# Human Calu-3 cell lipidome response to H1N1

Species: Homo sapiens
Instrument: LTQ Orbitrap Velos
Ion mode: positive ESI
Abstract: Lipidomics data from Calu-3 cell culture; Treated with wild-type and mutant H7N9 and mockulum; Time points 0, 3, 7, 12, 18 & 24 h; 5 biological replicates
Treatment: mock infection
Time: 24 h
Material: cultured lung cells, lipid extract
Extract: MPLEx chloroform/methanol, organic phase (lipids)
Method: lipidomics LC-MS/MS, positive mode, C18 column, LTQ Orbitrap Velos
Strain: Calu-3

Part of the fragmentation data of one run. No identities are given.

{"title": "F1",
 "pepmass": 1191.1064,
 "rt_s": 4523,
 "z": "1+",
 "mz": [390.026,442.413,511.278,544.873,570.465,619.626,643.740,680.545,725.545,743.797,821.765,884.400,889.908,890.875,918.130,934.019,1016.929,1022.070,1096.891,1104.854,1130.830,1131.923,1133.479,1146.669,1149.436,1155.317,1172.241,1173.197],
 "intensity": [17,8,10,6,9,15,31,19,18,12,18,8,100,21,30,6,24,15,13,7,23,15,25,23,13,21,30,65]}

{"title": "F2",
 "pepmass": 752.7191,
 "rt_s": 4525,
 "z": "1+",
 "mz": [213.188,361.338,364.289,389.333,390.423,391.393,392.298,481.517,611.592,629.501,649.573,691.678,692.852,693.924,694.751,709.389,734.549,735.542],
 "intensity": [4,28,44,22,7,4,100,6,7,4,5,5,5,24,5,11,48,56]}

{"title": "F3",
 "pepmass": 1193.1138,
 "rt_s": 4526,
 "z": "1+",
 "mz": [266.014,488.277,594.473,797.319,836.570,890.389,891.041,891.955,919.973,975.394,977.479,1119.338,1121.429,1132.586,1133.639,1134.247,1135.401,1142.376,1144.255,1148.253,1148.949,1150.331,1156.552,1160.357,1162.075,1174.993,1175.757,1176.990],
 "intensity": [15,8,17,7,8,43,68,63,69,5,8,14,16,11,29,11,11,8,14,25,27,9,16,10,28,100,20,17]}

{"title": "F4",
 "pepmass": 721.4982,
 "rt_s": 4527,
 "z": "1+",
 "mz": [184.005,185.010,483.529,595.328,636.688,660.573,661.487,702.714,703.579],
 "intensity": [100,14,5,10,5,7,17,5,18]}

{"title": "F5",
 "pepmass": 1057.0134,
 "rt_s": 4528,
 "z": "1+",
 "mz": [208.779,330.933,347.235,421.211,613.780,657.189,733.543,744.548,746.422,785.751,786.547,807.282,819.523,923.617,941.140,954.254,969.064,986.052,995.530,996.909,1000.775,1005.306,1010.902,1014.181,1021.879,1025.924,1038.789,1039.875],
 "intensity": [12,13,17,19,21,25,25,19,12,22,17,14,48,49,40,19,21,44,9,25,20,27,16,30,100,34,97,33]}

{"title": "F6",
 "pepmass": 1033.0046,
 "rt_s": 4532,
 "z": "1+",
 "mz": [373.185,383.302,573.969,620.678,648.821,649.795,675.988,677.764,681.568,732.878,733.952,758.567,759.801,773.866,842.131,954.781,974.960,983.832,987.135,989.904,997.638,999.947,1001.402,1014.305,1015.046,1016.017,1017.026,1024.300],
 "intensity": [7,8,7,11,10,7,8,13,7,7,27,18,53,11,10,7,9,9,7,7,7,24,6,11,36,100,7,8]}

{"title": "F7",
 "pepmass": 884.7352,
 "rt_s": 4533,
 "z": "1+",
 "mz": [183.975,185.101,410.302,478.376,520.378,577.205,592.401,628.691,772.920,821.024,824.682,825.826,840.669,865.888,867.006,869.447,875.086],
 "intensity": [100,5,8,6,4,4,4,7,5,4,9,6,5,6,16,4,9]}

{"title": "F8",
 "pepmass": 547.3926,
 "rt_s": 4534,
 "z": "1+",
 "mz": [305.084,323.122,417.272,435.193,487.281,489.273,511.346,529.447,530.408],
 "intensity": [100,22,12,56,8,5,5,28,56]}

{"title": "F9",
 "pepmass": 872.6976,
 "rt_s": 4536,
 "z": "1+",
 "mz": [183.988,185.068,492.544,573.682,575.619,577.669,599.547,634.668,687.868,716.865,812.350,813.762,836.376,838.054,840.258,854.445,855.604],
 "intensity": [100,5,6,6,8,5,7,5,8,4,5,7,5,6,7,15,13]}

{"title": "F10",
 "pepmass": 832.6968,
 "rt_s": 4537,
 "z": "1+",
 "mz": [184.025,185.052,186.013,355.135,392.303,550.258,691.665,706.461,771.740,772.559,814.614,815.457],
 "intensity": [100,29,7,8,5,5,4,4,5,11,11,13]}

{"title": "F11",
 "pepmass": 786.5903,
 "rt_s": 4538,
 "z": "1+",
 "mz": [183.965,354.669,727.569,768.096,768.868],
 "intensity": [100,5,6,6,20]}

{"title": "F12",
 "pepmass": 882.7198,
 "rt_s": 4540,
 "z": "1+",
 "mz": [184.024,600.479,616.558,823.734,864.766],
 "intensity": [100,6,6,7,10]}

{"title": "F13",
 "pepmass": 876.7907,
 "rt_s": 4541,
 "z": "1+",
 "mz": [95.084,97.100,109.100,121.099,135.115,146.979,184.070,239.234,247.241,265.248,575.492,577.510,603.525,605.544,817.587],
 "intensity": [12,6,8,5,5,8,50,4,5,16,4,100,46,4,7]}

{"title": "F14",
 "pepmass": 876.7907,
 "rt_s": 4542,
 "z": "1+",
 "mz": [575.672,577.583,603.588,605.650,817.765,859.783],
 "intensity": [7,100,37,4,7,19]}

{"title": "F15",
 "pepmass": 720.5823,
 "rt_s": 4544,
 "mz": [184.022,690.482,702.666,703.719],
 "intensity": [100,4,9,6]}

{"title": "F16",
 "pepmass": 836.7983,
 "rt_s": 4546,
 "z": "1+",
 "mz": [184.097,404.266,488.472,537.514,563.722,577.615,593.370,623.387,635.576,651.623,653.671,685.558,712.870,715.097,724.730,738.278,756.103,765.783,777.540,778.484,779.146,799.832,801.606,807.020,811.211,818.714,819.702,827.138],
 "intensity": [8,5,6,10,6,7,5,7,5,12,9,6,7,7,15,7,7,7,100,19,8,11,5,6,13,30,11,5]}

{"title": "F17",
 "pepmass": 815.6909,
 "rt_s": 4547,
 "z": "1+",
 "mz": [183.977,185.062,362.422,426.512,522.243,559.584,592.095,650.999,676.561,688.937,707.637,742.146,743.640,756.573,757.935,762.660,767.448,772.857,783.540,784.197,787.587,789.777,796.860,797.853,798.499],
 "intensity": [100,6,4,5,7,10,6,9,5,10,7,5,8,16,7,6,6,6,4,6,4,6,9,38,7]}

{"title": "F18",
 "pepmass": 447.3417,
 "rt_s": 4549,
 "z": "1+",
 "mz": [99.124,141.077,149.021,289.185,307.200,389.226,429.186,430.198],
 "intensity": [11,61,5,100,28,6,19,4]}

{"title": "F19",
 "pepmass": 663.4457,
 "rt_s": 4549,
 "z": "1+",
 "mz": [439.197,495.259,551.321,607.382],
 "intensity": [14,100,71,19]}

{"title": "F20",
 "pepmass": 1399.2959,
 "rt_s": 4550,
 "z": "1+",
 "mz": [519.739,531.660,557.490,564.730,572.606,614.598,661.869,687.835,708.746,753.761,756.904,802.359,808.832,858.784,887.926,904.066,1022.086,1023.286,1111.522,1177.239,1210.621,1227.458,1266.063,1301.313,1317.900,1322.311,1381.642,1383.428],
 "intensity": [10,13,8,7,7,11,16,7,9,8,12,12,8,8,7,7,14,19,12,7,12,11,11,14,15,9,18,100]}

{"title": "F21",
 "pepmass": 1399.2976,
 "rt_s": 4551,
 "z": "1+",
 "mz": [425.657,441.325,477.492,501.476,517.832,523.621,611.783,613.701,673.926,681.713,735.789,803.980,814.770,824.887,855.099,885.961,960.384,977.884,1021.911,1067.064,1090.155,1119.972,1122.068,1260.773,1339.268,1378.437,1381.153,1382.296],
 "intensity": [24,16,29,17,15,14,18,30,13,18,12,15,12,34,18,11,12,17,15,15,11,12,15,22,24,15,29,100]}

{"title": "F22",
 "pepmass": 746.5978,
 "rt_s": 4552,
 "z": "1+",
 "mz": [183.986,547.374,605.525,729.614],
 "intensity": [100,9,26,5]}

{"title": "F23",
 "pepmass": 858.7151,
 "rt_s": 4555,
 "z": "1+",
 "mz": [184.035,185.006,186.084,840.849,841.626],
 "intensity": [100,18,4,11,16]}

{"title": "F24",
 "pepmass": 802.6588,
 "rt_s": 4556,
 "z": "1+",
 "mz": [183.999,784.923],
 "intensity": [100,7]}

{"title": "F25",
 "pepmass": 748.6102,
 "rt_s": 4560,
 "mz": [184.028,185.056,364.201,385.375,607.539,689.802,730.832,731.780],
 "intensity": [100,9,15,7,5,4,13,7]}

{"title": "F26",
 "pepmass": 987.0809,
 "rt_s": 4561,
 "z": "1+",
 "mz": [297.153,388.139,390.125,423.858,425.058,426.047,577.600,601.678,603.557,605.557,631.669,659.730,670.502,687.641,688.388,715.744,901.752,926.573,927.703,928.789,944.022,950.934,952.001,956.005,965.812,969.020,970.090,977.886],
 "intensity": [6,7,9,5,6,6,8,6,28,10,8,10,5,85,7,6,5,16,9,14,6,5,5,6,5,46,100,8]}

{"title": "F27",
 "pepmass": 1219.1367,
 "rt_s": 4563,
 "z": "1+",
 "mz": [472.251,524.418,531.534,580.700,766.093,862.122,881.044,917.956,990.740,993.206,996.626,1017.775,1022.887,1044.875,1094.950,1131.275,1144.867,1157.975,1163.666,1177.354,1189.142,1194.467,1201.229,1201.933,1204.554],
 "intensity": [4,6,11,6,17,7,15,100,9,5,6,11,15,4,8,7,5,5,7,11,12,8,43,17,12]}

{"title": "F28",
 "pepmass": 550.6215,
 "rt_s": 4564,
 "mz": [221.033,295.057,350.368,369.138,370.186,443.163,490.240,491.251,492.296,495.297,532.578,533.298,534.195],
 "intensity": [28,17,12,29,5,15,26,51,7,15,39,100,21]}

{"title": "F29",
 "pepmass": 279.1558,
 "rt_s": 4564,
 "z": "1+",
 "mz": [95.084,107.084,109.064,109.100,116.966,121.100,123.079,123.115,130.085,133.100,135.080,135.115,137.096,149.021,149.130,159.115,173.129,201.044,205.120,205.970,207.972,218.905,219.039,219.052,222.974,223.978,261.158,261.216],
 "intensity": [34,10,8,23,10,19,14,11,16,7,8,22,8,100,9,8,10,29,7,15,15,7,18,17,18,7,25,27]}

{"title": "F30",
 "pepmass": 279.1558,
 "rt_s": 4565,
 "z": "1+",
 "mz": [123.133,149.035,151.952,166.991,181.143,195.049,205.072,207.133,219.191,233.275,234.293,235.214,237.062,243.167,261.244,262.115],
 "intensity": [6,15,5,15,7,6,62,6,7,7,7,6,9,16,100,5]}

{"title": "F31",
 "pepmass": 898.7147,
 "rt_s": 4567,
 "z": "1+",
 "mz": [184.001,298.261,335.259,410.463,545.649,551.370,577.739,578.599,599.520,601.666,615.774,619.591,713.771,785.852,787.422,840.724,857.171,862.742,863.741,870.604,871.333,877.784,880.261,881.597,882.827],
 "intensity": [78,5,6,4,5,6,13,4,23,27,4,9,4,5,6,6,5,14,10,5,4,5,13,100,5]}

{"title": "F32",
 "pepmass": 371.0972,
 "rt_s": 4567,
 "mz": [95.084,101.059,106.085,109.100,111.043,116.966,129.053,133.084,135.114,147.115,149.043,151.039,195.033,266.995,268.260,281.047,285.006,299.058,355.065],
 "intensity": [5,6,16,7,9,29,9,6,5,4,14,5,66,15,6,8,100,9,20]}

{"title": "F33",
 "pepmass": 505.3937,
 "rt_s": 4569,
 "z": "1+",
 "mz": [181.089,403.786,417.166,428.429,429.308,443.281,445.194,446.079,447.199,448.508,451.672,459.472,469.279,477.267,487.426,488.291,489.138,497.121],
 "intensity": [6,5,5,8,7,5,22,5,15,4,6,4,5,6,100,42,4,12]}

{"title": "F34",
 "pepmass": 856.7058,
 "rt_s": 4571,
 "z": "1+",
 "mz": [183.989],
 "intensity": [100]}

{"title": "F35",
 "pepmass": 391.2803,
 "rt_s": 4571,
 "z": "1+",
 "mz": [113.091,148.944,166.938,261.181,279.076,373.176],
 "intensity": [24,87,18,15,100,7]}

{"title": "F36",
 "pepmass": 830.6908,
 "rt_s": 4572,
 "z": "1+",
 "mz": [183.989],
 "intensity": [100]}

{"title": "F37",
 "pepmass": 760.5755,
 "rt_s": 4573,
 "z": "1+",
 "mz": [183.996,547.380,702.623,742.568,743.598],
 "intensity": [100,4,4,6,6]}

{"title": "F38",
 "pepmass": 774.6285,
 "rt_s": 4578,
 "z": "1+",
 "mz": [184.024,184.985,731.738,757.048],
 "intensity": [100,4,16,16]}

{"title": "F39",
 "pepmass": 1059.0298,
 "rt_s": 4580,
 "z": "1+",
 "mz": [409.388,426.116,540.148,647.768,651.768,675.514,678.800,692.989,811.015,864.285,865.349,868.964,895.107,951.138,973.742,989.081,996.956,1016.079,1017.849,1020.199,1022.051,1026.621,1040.630,1041.289,1042.040],
 "intensity": [39,9,14,27,56,6,37,12,10,6,12,11,40,7,20,18,36,24,34,17,15,13,100,13,39]}

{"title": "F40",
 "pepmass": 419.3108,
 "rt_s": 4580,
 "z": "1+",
 "mz": [95.084,109.100,123.079,135.079,135.114,149.021,205.969,206.966,207.962,224.974,261.090,291.008,359.235,360.840,369.983,401.382,419.316],
 "intensity": [5,9,5,19,5,100,5,4,6,6,4,5,4,5,4,6,21]}

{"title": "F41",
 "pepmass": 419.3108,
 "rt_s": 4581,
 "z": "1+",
 "mz": [71.105,127.147,148.983,275.108,293.212,297.228,359.074,360.235,373.292,391.396,401.246,402.211],
 "intensity": [5,48,16,100,36,4,10,5,5,5,37,16]}

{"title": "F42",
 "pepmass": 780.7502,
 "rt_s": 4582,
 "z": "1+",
 "mz": [111.864,142.100,146.980,152.196,162.195,179.023,184.071,227.171,302.937,318.718,353.155,451.551,454.786,531.340,570.178,593.216,597.479,733.410,734.243],
 "intensity": [20,22,60,20,22,22,100,21,21,20,22,25,24,24,22,20,50,22,23]}

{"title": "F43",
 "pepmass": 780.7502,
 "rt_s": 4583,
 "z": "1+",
 "mz": [255.222,386.355,389.297,392.321,402.409,410.782,420.409,452.179,479.381,580.057,639.517,658.627,683.289,704.476,708.752,720.034,720.820,721.685,723.685,733.715,737.608,744.854,745.977,746.936,750.190,762.713,763.842,764.568],
 "intensity": [9,16,8,42,13,10,22,12,10,10,8,9,8,29,9,44,15,93,11,8,33,12,17,16,11,100,11,8]}

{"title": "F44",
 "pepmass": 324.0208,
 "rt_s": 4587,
 "mz": [225.108,263.974,265.047,266.044,268.216,281.121,282.088,305.351,306.206,307.166],
 "intensity": [5,100,35,4,5,4,6,7,26,7]}

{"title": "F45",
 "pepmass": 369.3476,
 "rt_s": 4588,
 "mz": [95.084,109.100,123.115,135.115,147.115,149.043,149.130,161.130,163.146,167.053,175.146,189.161,203.176,205.193,215.176,219.208,229.192,233.223,243.208,247.239,257.224,259.238,273.253,281.047,287.270,299.058,327.074,369.347],
 "intensity": [2,4,2,6,8,8,3,8,2,2,3,3,4,2,4,2,2,3,4,2,3,3,2,3,3,5,25,100]}

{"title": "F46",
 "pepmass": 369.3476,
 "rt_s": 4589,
 "mz": [133.171,147.079,149.050,161.140,175.138,189.138,203.194,205.140,215.212,217.253,219.215,229.151,233.177,243.158,245.294,257.287,259.234,273.315,281.027,285.217,287.298,295.252,309.120,311.139,313.348,327.049,351.201,352.147],
 "intensity": [14,21,17,24,19,22,25,14,30,15,22,16,37,54,14,47,39,26,100,22,45,14,47,25,35,62,89,33]}

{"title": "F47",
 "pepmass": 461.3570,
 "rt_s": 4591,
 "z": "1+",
 "mz": [97.095,155.107,275.198,289.144,293.677,303.181,307.275,320.999,373.258,376.797,391.444,400.833,403.163,404.407,405.397,411.338,415.392,419.364,420.278,425.302,431.196,443.335,444.271,452.048,453.298],
 "intensity": [5,11,8,32,5,18,8,9,7,7,5,10,35,13,14,7,6,6,7,16,4,100,58,13,7]}

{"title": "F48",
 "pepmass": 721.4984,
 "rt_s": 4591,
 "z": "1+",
 "mz": [133.084,184.071,185.074,186.075,247.203,291.228],
 "intensity": [14,100,21,7,6,8]}

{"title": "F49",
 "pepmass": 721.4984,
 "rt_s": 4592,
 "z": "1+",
 "mz": [184.044,704.382,705.542],
 "intensity": [12,18,100]}

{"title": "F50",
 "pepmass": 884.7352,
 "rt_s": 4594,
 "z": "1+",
 "mz": [184.017,185.076,478.431,627.756,772.507,813.808,824.364,826.856,866.706,867.612],
 "intensity": [100,7,4,4,4,5,5,7,20,9]}

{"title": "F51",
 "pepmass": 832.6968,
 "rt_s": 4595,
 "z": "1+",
 "mz": [184.005,185.050,186.093,355.087,594.618,706.547,762.086,772.601,773.753,808.968,814.583,815.681],
 "intensity": [100,17,9,10,7,7,4,5,5,5,6,12]}
